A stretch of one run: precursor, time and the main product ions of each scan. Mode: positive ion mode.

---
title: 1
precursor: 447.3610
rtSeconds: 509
mass: [57.0719,67.0563,69.0720,81.0724,95.0884,109.1044,123.0841,126.1471,135.0846,151.0798,165.0969,167.0758,177.0964,191.1123,205.1287,267.2154,430.3572]
y: [53,84,55,128,153,136,113,56,128,999,84,130,290,425,195,76,88]

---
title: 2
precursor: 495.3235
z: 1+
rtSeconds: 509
mass: [55.0562,57.0356,67.0563,81.0724,93.0728,95.0884,98.9872,101.9092,109.1045,140.9016,155.0151,173.0258,229.0541,281.9129,495.3258]
y: [65,88,108,118,59,152,999,48,55,46,715,206,195,64,63]

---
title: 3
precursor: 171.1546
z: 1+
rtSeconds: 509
mass: [51.0056,55.0562,72.0466,83.0882,89.0736,100.1150,171.1546]
y: [27,199,930,233,735,39,999]

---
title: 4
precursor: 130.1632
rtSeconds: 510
mass: [57.0718,70.0673,74.0258,74.0987,78.0011,84.0834,85.0673,86.0991,87.0067,88.1148,96.0121,113.9670,130.1631]
y: [88,10,8,99,55,14,9,8,232,423,15,46,999]

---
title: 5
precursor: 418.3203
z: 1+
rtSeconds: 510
mass: [67.0563,91.9301,95.9072,109.1044,110.0936,119.0889,121.0684,136.0922,137.1005,164.0882,165.0961,187.1173,205.1286,263.0215,325.8142,400.3080,418.3197]
y: [28,23,19,34,23,28,80,99,114,376,999,34,100,24,26,104,741]

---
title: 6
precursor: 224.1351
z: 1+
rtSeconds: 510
mass: [56.9442,58.0671,58.9606,60.0828,72.9393,79.0568,90.9505,91.0571,93.0727,95.0519,96.9408,97.9718,102.9516,103.0576,105.0479,113.9672,114.9517,118.9463,119.0530,121.0685,131.9783,132.9622,137.9684,141.9398,141.9630,154.9950,155.9797,156.9872,159.9740,165.0599,177.9621,182.9913,189.9172,200.9783,213.8518,224.1349]
y: [214,87,25,69,221,183,45,148,541,31,55,264,32,36,45,999,53,50,65,165,191,26,39,26,405,40,155,54,527,289,65,42,25,152,29,753]

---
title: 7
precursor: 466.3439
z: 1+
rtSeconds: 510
mass: [52.0262,55.0562,56.0514,57.0718,58.0671,67.0564,69.0720,70.0673,71.0875,74.0623,81.0724,83.0880,84.0834,85.1037,95.0885,97.1042,98.0994,98.9873,109.1045,111.1198,123.1199,142.0305,151.0800,155.0155,198.0596,294.3244,312.3355,392.3053,423.2993,448.3320,466.3431]
y: [11,101,72,80,59,63,112,35,19,27,31,72,251,24,45,33,51,100,13,15,13,32,248,94,22,999,560,68,32,412,789]

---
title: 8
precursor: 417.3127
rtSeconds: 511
mass: [69.0719,81.0723,93.0722,95.0882,107.0890,109.1046,121.1048,137.1006,149.1006,165.0962,175.9287,177.0961,189.0972,191.0744,191.1122,197.8516,203.1120,203.7700,205.1286,246.7426,350.3510,399.3016,417.3117]
y: [99,152,74,131,87,127,73,70,236,999,67,137,106,76,78,72,73,63,171,63,77,308,136]

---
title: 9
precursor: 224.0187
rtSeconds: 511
mass: [56.9442,57.9124,58.0670,60.0828,72.9394,73.0672,75.0098,79.0566,90.9504,91.0570,93.0728,95.0518,96.9406,97.9718,105.0472,113.9672,114.9519,119.0528,121.0684,131.9783,137.9681,141.9628,148.9819,153.9643,155.9798,156.9879,159.9522,159.9740,165.0595,177.9621,200.9784]
y: [223,23,112,75,153,42,24,200,25,149,538,48,50,347,31,999,72,37,209,212,66,459,25,30,160,50,30,594,341,95,177]

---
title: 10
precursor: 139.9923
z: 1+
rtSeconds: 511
mass: [55.0308,57.9367,58.0672,69.0720,70.0673,72.0830,83.0627,98.0872,116.9754,123.0958]
y: [60,119,999,184,191,91,320,51,419,63]

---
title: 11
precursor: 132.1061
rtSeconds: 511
mass: [69.0721,72.0829,86.0990,88.0069,89.0047,97.0125,98.0102,115.1265,117.9630,120.9275,132.1065]
y: [44,41,999,205,143,102,83,22,20,19,35]

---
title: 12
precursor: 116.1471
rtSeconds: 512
mass: [55.0562,56.0512,57.0719,58.0672,60.0464,67.9470,70.0674,71.0877,72.0830,74.0987,81.0724,98.0994,100.1151,116.1470]
y: [10,6,18,10,9,6,41,11,35,490,19,151,30,999]

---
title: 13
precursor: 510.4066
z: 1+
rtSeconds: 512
mass: [60.0828,69.0719,81.0720,86.0991,104.1102,125.0033,137.1154,149.1009,158.8568,165.0968,184.0791,188.2109,510.4069]
y: [134,53,39,273,999,110,39,83,40,48,142,46,393]

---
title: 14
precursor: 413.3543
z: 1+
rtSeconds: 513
mass: [55.0562,57.0717,67.0562,69.0721,81.0725,83.0881,95.0832,95.0885,109.1050,123.0844,149.1004,151.0800,163.0803,165.0959,177.0963,179.1118,189.1675,191.1125,205.1284,219.1461,413.3501]
y: [92,75,76,206,174,103,52,191,77,66,94,999,61,457,152,137,58,239,342,69,454]

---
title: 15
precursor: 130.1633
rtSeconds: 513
mass: [55.9944,57.0719,72.0828,74.0257,74.0987,78.0011,84.0834,86.0092,86.0990,87.0067,88.1148,99.0142,113.9671,130.1631]
y: [7,92,10,16,112,44,24,8,13,184,414,9,44,999]

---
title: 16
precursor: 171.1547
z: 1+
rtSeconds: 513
mass: [55.0563,72.0466,83.0880,89.0737,100.1152,104.0782,106.9205,171.1544]
y: [180,943,340,889,85,37,34,999]

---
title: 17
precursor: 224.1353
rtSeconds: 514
mass: [56.9442,58.0671,60.0828,72.9394,73.0669,74.9550,79.0567,79.9193,90.9505,91.0568,93.0727,96.9407,97.9719,102.9515,113.9672,114.9520,117.9505,119.0529,121.0686,131.9783,132.9630,137.9685,141.9630,155.9795,156.9873,159.9741,165.0598,177.9616,200.9786,224.1350]
y: [163,96,73,204,31,32,110,22,37,111,519,45,273,50,999,40,21,57,149,158,26,27,421,184,56,448,293,89,165,647]

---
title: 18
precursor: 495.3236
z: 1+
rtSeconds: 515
mass: [57.0354,60.0563,67.0563,75.0068,81.0726,83.9913,86.9926,95.0883,98.9872,109.1043,155.0152,171.1227,173.0265,229.0549,247.0649,278.1883]
y: [153,61,73,61,105,58,59,93,999,78,842,72,180,103,92,63]

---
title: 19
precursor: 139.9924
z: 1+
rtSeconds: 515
mass: [55.0311,57.9369,58.0671,69.0721,70.0673,72.0829,83.0630,98.0870,115.1532,116.9755,123.0959]
y: [72,51,999,176,173,58,350,46,45,275,73]

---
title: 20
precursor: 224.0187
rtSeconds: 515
mass: [53.0404,56.9442,58.0672,60.0829,72.9394,73.0670,73.1066,79.0567,83.9323,90.9506,91.0569,93.0728,95.0516,96.9405,97.9718,102.9512,103.0577,113.9672,114.9518,118.9462,119.0529,121.0685,131.9783,132.9630,137.9688,141.9630,142.1197,155.9799,156.9873,159.9520,159.9741,165.0597,177.9621,182.9905,200.9788,206.1700]
y: [32,218,135,67,197,58,29,144,33,39,172,517,47,67,306,27,43,999,47,39,42,198,185,53,35,602,28,206,71,38,710,259,62,33,156,32]

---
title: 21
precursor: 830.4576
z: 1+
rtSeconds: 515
mass: [67.0564,71.0513,95.0520,113.0632,119.0892,158.1228,161.1009,189.0972,207.1075,225.1190,830.4534]
y: [170,570,437,999,17,18,10,20,26,42,13]

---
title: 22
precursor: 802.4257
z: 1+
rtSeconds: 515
mass: [65.0407,67.0564,71.0513,85.0675,95.0521,113.0632,119.0892,161.1004,189.0969,207.1080,225.1192]
y: [12,138,399,12,453,999,10,16,21,33,45]

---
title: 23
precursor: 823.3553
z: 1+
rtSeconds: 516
mass: [178.8776,263.0759,375.1313,433.3331,487.1884,599.2397,711.2943,823.3553]
y: [28,126,634,38,543,291,238,999]

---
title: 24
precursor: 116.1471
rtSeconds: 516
mass: [53.0043,55.0561,57.0719,58.0670,60.0464,70.0673,71.0877,72.0829,74.0987,81.0722,98.0995,100.1151,116.1470]
y: [6,11,11,6,15,44,8,39,463,15,140,16,999]

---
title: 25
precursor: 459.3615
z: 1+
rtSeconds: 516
mass: [55.0562,57.0718,67.0564,69.0721,81.0724,83.0880,93.0727,95.0884,97.1041,105.0731,107.0887,109.1045,111.1203,119.0895,121.1050,123.1204,135.0846,135.1206,137.1006,139.0797,149.1008,163.1164,165.0961,175.1168,177.0964,177.1325,187.1176,189.0959,191.1122,199.1176,203.1126,205.1287,395.3415,413.3551,441.3480,459.3612]
y: [106,58,70,155,149,80,47,86,33,41,40,107,26,47,45,41,28,30,117,29,190,73,999,69,99,40,44,29,79,41,65,129,45,46,178,66]

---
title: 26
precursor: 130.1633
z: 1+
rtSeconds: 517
mass: [57.0719,70.0674,72.0829,74.0259,74.0987,78.0010,84.0835,87.0067,88.1148,96.0124,113.9673,130.1631]
y: [95,17,15,21,113,44,17,214,432,18,40,999]

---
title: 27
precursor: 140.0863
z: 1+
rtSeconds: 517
mass: [55.0311,57.9368,58.0672,65.9900,69.0721,70.0674,72.0828,83.0629,94.9016,116.9757,123.0953]
y: [71,60,999,44,177,173,61,337,47,358,50]

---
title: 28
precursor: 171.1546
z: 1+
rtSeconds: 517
mass: [55.0561,72.0466,83.0880,85.0313,89.0737,100.1150,123.0682,158.8174,171.1545]
y: [183,967,286,40,874,84,33,33,999]

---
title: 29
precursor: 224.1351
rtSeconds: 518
mass: [56.9442,58.0671,59.0512,60.0827,72.9393,73.0669,74.9551,79.0567,90.9500,91.0571,93.0727,96.9402,97.9717,102.9513,113.9672,114.9516,119.0524,121.0687,131.9783,137.9690,141.9628,155.9792,156.9873,159.9741,165.0599,177.9613,200.9785,224.1349]
y: [239,108,25,62,211,24,24,159,31,145,479,55,261,41,999,71,56,140,213,28,434,185,71,428,266,67,138,621]

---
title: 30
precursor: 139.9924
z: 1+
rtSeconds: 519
mass: [55.0310,57.9367,58.0672,69.0719,70.0673,72.0826,72.8948,81.0473,83.0628,90.0950,97.0785,97.8596,98.0869,116.9754,123.0955]
y: [95,82,999,129,229,116,51,59,388,53,55,50,82,297,55]

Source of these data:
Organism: Mus musculus
Mass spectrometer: Q Exactive
Dataset: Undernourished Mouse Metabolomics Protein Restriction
